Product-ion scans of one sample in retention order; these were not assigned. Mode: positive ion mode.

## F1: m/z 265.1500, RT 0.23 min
237.0284 999
122.0715 426
255.0385 327
218.9843 324
237.0800 195
219.0167 157
220.0538 132
98.9755 101
112.8958 98
200.9733 94
219.9851 84
144.0478 73

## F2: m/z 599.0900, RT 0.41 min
335.0059 999
216.9786 735
467.0478 204
336.0077 60
217.9823 45

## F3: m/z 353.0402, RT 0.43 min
220.9982 999
239.0082 342
193.0039 211
211.0141 75
84.9597 52
234.7533 45
102.9699 41
185.0549 41

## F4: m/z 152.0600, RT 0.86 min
152.0568 999
111.9685 75
135.0300 63
110.0351 62
70.9419 49
135.0558 44
92.9005 40
107.9590 32
59.8996 32

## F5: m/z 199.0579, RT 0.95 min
74.0968 999
176.9808 369
100.0759 134

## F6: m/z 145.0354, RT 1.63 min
122.0194 999
84.9600 117
121.9664 104
104.0089 42

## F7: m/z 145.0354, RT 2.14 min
122.0193 999
121.9662 132
84.9599 103
104.0087 50
97.0077 47

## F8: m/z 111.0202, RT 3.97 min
88.0043 999
70.9421 589
97.0096 463
89.0021 346
87.0042 299
70.9582 255
88.9525 194
69.9344 91
77.9989 72
98.0074 70
88.9684 70
56.9654 43

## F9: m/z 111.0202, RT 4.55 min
88.0044 999
97.0097 378
89.0021 292
87.0042 284
70.9422 242
70.9581 122
98.0074 114
88.9525 90
77.9989 64
69.9343 52

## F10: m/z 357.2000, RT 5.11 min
357.2040 999
339.1941 106
325.7396 11
84.0368 10
105.8828 10
241.9985 10
348.2761 9
315.0366 9
256.0385 8
90.9769 8

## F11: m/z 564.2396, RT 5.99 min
503.1877 999
367.1944 465
210.9681 257
172.9524 133
228.9787 117
154.9417 99
136.9314 97
504.1893 67
521.1984 49
197.9838 40

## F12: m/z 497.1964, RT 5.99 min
479.1870 999
343.1940 984
154.9414 426
210.9679 308
136.9314 268
172.9525 225
228.9789 210
497.1977 184
480.1915 95
423.1608 88
361.2058 53
315.0987 52
292.8157 51
129.9361 47
79.0701 43

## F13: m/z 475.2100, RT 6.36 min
475.2129 999
154.9414 614
172.9524 350
433.2009 271
136.9310 263
210.9679 162
457.2061 142
228.9801 115
309.0847 102
321.2105 79
382.7672 70

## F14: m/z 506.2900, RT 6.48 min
88.0394 999
155.0105 337
365.3048 293
265.2496 46

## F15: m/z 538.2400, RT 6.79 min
271.9827 999
215.9574 770
213.9407 453
228.9402 170
538.2437 80
185.9466 78
269.9680 60
62.0607 47
443.3718 46
536.7117 43
455.8728 43
183.9319 41

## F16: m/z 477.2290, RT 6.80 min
477.2286 999
154.9420 548
210.9682 439
136.9314 434
172.9522 384
228.9788 289
459.2191 94
341.2347 59
417.1445 55
124.9453 49
60.0240 41

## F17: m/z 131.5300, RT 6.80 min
88.0044 999
97.0096 344
89.0020 239
115.9641 192
113.9638 98
72.9374 93
87.0042 92
116.9719 86
98.0073 82
89.9400 51
117.9595 48
78.9992 46
107.9504 41
90.9033 40

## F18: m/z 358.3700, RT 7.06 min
358.3676 999
115.9645 190
117.9597 103
313.1701 58
307.0856 56
313.2127 50
60.0209 46
100.1117 44

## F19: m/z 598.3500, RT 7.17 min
178.0866 999
413.3268 349
598.3497 300
474.2955 74
111.0853 66
161.2065 64

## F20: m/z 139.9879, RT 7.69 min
116.9719 999
57.9353 182
98.9614 102
139.9879 49
74.0967 42

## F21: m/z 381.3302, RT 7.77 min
381.3298 999
129.0482 213
145.0427 187
363.3203 36
266.0983 25
202.8528 24
112.9963 22
128.1062 21
321.1591 20

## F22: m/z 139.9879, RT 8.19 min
116.9719 999
57.9353 180
98.9613 108
74.0967 58
139.9879 45

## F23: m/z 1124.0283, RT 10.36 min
586.5175 999
560.5000 803
561.5060 101
574.1832 54
796.5540 52
610.8003 52
355.8189 50
648.1782 49
313.0492 47
924.2064 47
378.1162 46
773.3854 46
304.6992 43
323.2290 42
102.1170 40

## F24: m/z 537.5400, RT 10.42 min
282.2785 999
281.2956 296
299.3063 172
264.2674 96
283.2823 77
410.9827 55
112.8682 45
212.8210 45
509.2766 43

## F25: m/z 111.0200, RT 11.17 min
88.0044 999
97.0097 403
89.0021 296
98.0073 107
70.0655 69

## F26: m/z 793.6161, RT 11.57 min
264.2686 999
265.2725 257
262.2531 147
252.2670 64
282.2802 56
637.0808 40

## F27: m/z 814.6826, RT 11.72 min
264.2690 999
184.0735 633
252.2693 127
265.2721 123
282.2778 44

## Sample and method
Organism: Mus musculus
MS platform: Q Exactive
Study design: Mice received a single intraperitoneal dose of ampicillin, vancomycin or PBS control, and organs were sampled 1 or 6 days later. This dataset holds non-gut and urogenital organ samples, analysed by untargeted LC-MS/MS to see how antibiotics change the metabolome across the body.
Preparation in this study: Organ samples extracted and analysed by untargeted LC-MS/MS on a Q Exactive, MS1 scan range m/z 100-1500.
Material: brain
Sex: female
Project: ABX 3D Mouse Plates 22-28
